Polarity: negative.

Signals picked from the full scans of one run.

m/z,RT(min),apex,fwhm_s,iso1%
220.179,10.98,4.5e4,5,-
239.004,10.98,4.4e4,8,-
180.990,10.98,3.8e4,11,-
382.994,10.98,3.8e4,8,-
309.993,10.98,3.7e4,7,-
188.982,11.01,1.7e5,32,-
127.040,11.01,8.7e4,5,-
603.967,11.01,5.7e4,8,-
539.070,11.01,5.3e4,9,46
549.939,11.01,4.2e4,9,-
543.937,11.01,3.9e4,5,-
545.969,11.03,1.8e5,15,37
570.966,11.03,6.5e4,12,-
154.015,11.03,6.0e4,12,-
558.914,11.03,5.3e4,10,-
381.039,11.03,3.6e4,4,-
587.981,11.05,2.5e5,12,32
516.975,11.05,2.1e5,8,43
505.951,11.05,9.2e4,15,-
508.997,11.05,5.9e4,15,-
528.459,11.05,4.6e4,9,-
280.056,11.05,4.4e4,4,-
263.977,11.06,5.1e5,15,-
78.959,11.06,2.7e5,11,-
293.486,11.06,4.8e4,3,-
424.254,11.06,4.5e4,3,-
407.994,11.06,4.1e4,6,-
346.057,11.06,3.7e4,13,-
423.047,11.08,4.9e5,27,12
284.979,11.08,8.6e4,7,-
833.962,11.08,8.5e4,7,-
438.058,11.08,4.5e4,9,-
422.066,11.10,6.3e4,9,-
497.056,11.10,3.6e4,12,-
264.474,11.11,4.5e5,8,-
134.047,11.11,3.7e5,21,-
135.046,11.11,2.1e5,4,-
228.985,11.11,2.0e5,10,-
536.959,11.11,1.3e5,4,-
158.922,11.11,8.9e4,7,-
438.009,11.11,8.6e4,7,-
421.044,11.11,8.6e4,21,-
246.019,11.11,5.6e4,4,-
261.026,11.13,1.0e5,7,-
423.257,11.13,3.6e5,16,-
105.758,11.13,2.8e5,34,-
278.057,11.13,2.4e5,3,-
158.925,11.13,1.8e5,16,-
422.782,11.13,1.7e5,4,-
713.506,11.13,1.3e5,24,-
101.005,11.13,1.2e5,18,-
260.861,11.13,9.3e4,6,-
81.779,11.13,8.8e4,7,-
615.018,11.13,8.2e4,6,-
423.245,11.15,1.6e5,4,-
367.487,11.16,3.8e5,11,64
422.795,11.16,3.4e5,24,-
89.006,11.16,3.0e5,7,-
437.007,11.16,1.9e5,24,-
392.904,11.16,1.8e5,13,-
290.008,11.16,1.4e5,15,-
101.003,11.16,1.0e5,15,-
289.116,11.16,8.5e4,9,-
244.962,11.16,7.8e4,12,-
304.983,11.16,7.0e4,12,-
421.998,11.18,1.6e5,26,-
423.996,11.18,9.0e4,24,-
279.053,11.18,5.3e5,45,-
72.993,11.18,4.1e5,12,-
439.985,11.18,2.8e5,13,35
78.959,11.18,2.5e5,7,-
74.001,11.18,1.9e5,13,-
439.055,11.18,1.9e5,19,-
306.052,11.18,1.5e5,18,-
86.001,11.18,1.4e5,16,-
423.079,11.18,9.8e4,10,-
421.802,11.18,9.6e4,7,-
424.015,11.20,2.4e5,7,-
535.972,11.20,2.2e5,12,-
422.005,11.20,1.4e5,21,-
422.977,11.20,1.1e5,15,-
282.021,11.21,3.1e5,7,-
424.056,11.21,1.6e5,21,-
143.108,11.21,1.3e5,6,-
422.778,11.23,9.1e4,13,-
501.000,11.23,7.9e4,13,-
516.959,11.23,7.3e4,9,-
230.000,11.23,6.6e4,6,-
378.038,11.26,4.3e5,24,-
422.985,11.26,3.2e5,24,-
206.937,11.26,2.4e5,13,-
96.978,11.26,1.3e5,87,-
421.990,11.26,9.7e4,13,-
308.979,11.26,8.1e4,4,-
421.797,11.26,8.0e4,8,-
233.155,11.26,7.3e4,6,-
422.253,11.26,6.8e4,6,-
402.996,11.28,4.0e5,15,-
795.058,11.28,1.3e5,6,-
256.237,11.28,9.5e4,7,-
422.262,11.28,7.4e4,10,-
392.029,11.28,5.2e4,12,-
423.070,11.30,1.6e5,19,-
319.044,11.30,9.0e4,10,-
176.020,11.30,4.0e5,13,-
598.104,11.30,7.7e4,10,-
112.999,11.30,7.3e4,27,-
423.078,11.30,6.2e4,7,-
625.951,11.30,5.6e4,7,-
424.257,11.30,5.0e4,6,-
426.032,11.33,3.3e5,13,-
207.025,11.33,2.9e5,13,-
104.035,11.33,2.5e5,15,-
131.035,11.33,2.1e5,18,-
362.042,11.33,1.8e5,19,-
207.096,11.33,1.5e5,10,-
73.030,11.33,1.3e5,13,-
185.112,11.33,1.1e5,12,-
439.023,11.33,9.5e4,12,-
175.022,11.33,7.8e4,9,-
404.000,11.33,6.5e4,10,-
536.069,11.33,6.4e4,6,-
423.095,11.33,6.3e4,3,-
348.058,11.33,6.1e4,6,-
423.800,11.33,5.2e4,6,-
381.069,11.35,5.9e4,6,-
135.038,11.35,3.5e5,34,-
422.977,11.35,1.1e5,4,-
90.028,11.35,7.5e4,9,-
74.001,11.35,7.3e4,7,-
280.056,11.35,5.7e4,7,-
422.066,11.35,5.6e4,9,-
421.804,11.35,5.5e4,4,-
105.509,11.35,4.4e4,11,-
501.000,11.35,3.9e4,14,-
143.108,11.38,1.6e5,261,-
135.075,11.38,1.6e5,7,-
429.088,11.38,9.6e4,14,-
449.034,11.38,6.2e4,13,-
267.037,11.38,4.6e4,9,-
277.057,11.38,3.9e4,13,-
425.081,11.40,5.0e5,12,17
135.039,11.40,2.4e5,7,-
452.994,11.40,1.9e5,41,-
151.040,11.40,1.8e5,13,-
113.036,11.40,1.5e5,402,-
138.020,11.40,1.1e5,314,-
432.092,11.40,1.1e5,11,-
742.072,11.40,1.1e5,8,-
238.979,11.40,6.8e4,4,-
177.029,11.40,6.8e4,12,-
130.088,11.40,6.7e4,29,-
655.087,11.40,5.3e4,14,-
326.974,11.40,5.2e4,6,-
633.106,11.40,4.9e4,15,-
241.218,11.40,3.8e4,3,-
353.044,11.40,3.7e4,7,-
362.053,11.40,3.6e4,15,-
647.166,11.40,3.6e4,13,-
421.798,11.42,5.2e4,12,-
112.988,11.43,4.1e5,11,-
241.012,11.43,2.4e5,13,-
98.967,11.43,1.7e5,18,-
423.246,11.43,1.4e5,9,-
96.978,11.43,1.4e5,9,-
310.989,11.43,1.2e5,39,-
238.008,11.43,4.4e4,3,-
184.986,11.45,1.4e5,18,-
465.090,11.45,8.5e4,35,-
218.024,11.45,5.4e4,6,-
88.041,11.45,5.0e4,9,-
379.021,11.45,4.7e4,8,-
362.998,11.45,4.3e4,9,-
188.982,11.48,1.4e5,42,-
130.051,11.48,1.0e5,179,-
143.072,11.48,7.8e4,151,-
427.031,11.48,6.4e4,12,-
238.979,11.48,5.9e4,6,-
259.023,11.48,4.4e4,5,-
135.064,11.48,4.4e4,9,-
453.998,11.48,3.9e4,18,-
308.052,11.48,3.7e4,6,-
101.005,11.50,8.3e4,23,-
423.078,11.50,6.2e4,8,-
109.041,11.50,5.6e4,8,-
94.030,11.50,5.3e4,12,-
422.254,11.50,4.4e4,16,-
380.016,11.50,4.3e4,8,-
467.047,11.50,4.1e4,5,-
534.091,11.50,3.9e4,11,-
135.071,11.53,5.0e5,18,-
459.002,11.53,3.3e5,36,20
285.073,11.53,2.5e5,11,15
341.074,11.53,1.8e5,12,-
423.252,11.53,1.6e5,12,-
402.012,11.53,1.5e5,15,-
134.986,11.53,1.3e5,8,-
511.106,11.53,7.5e4,11,45
275.089,11.53,7.0e4,6,-
157.051,11.53,6.7e4,163,-
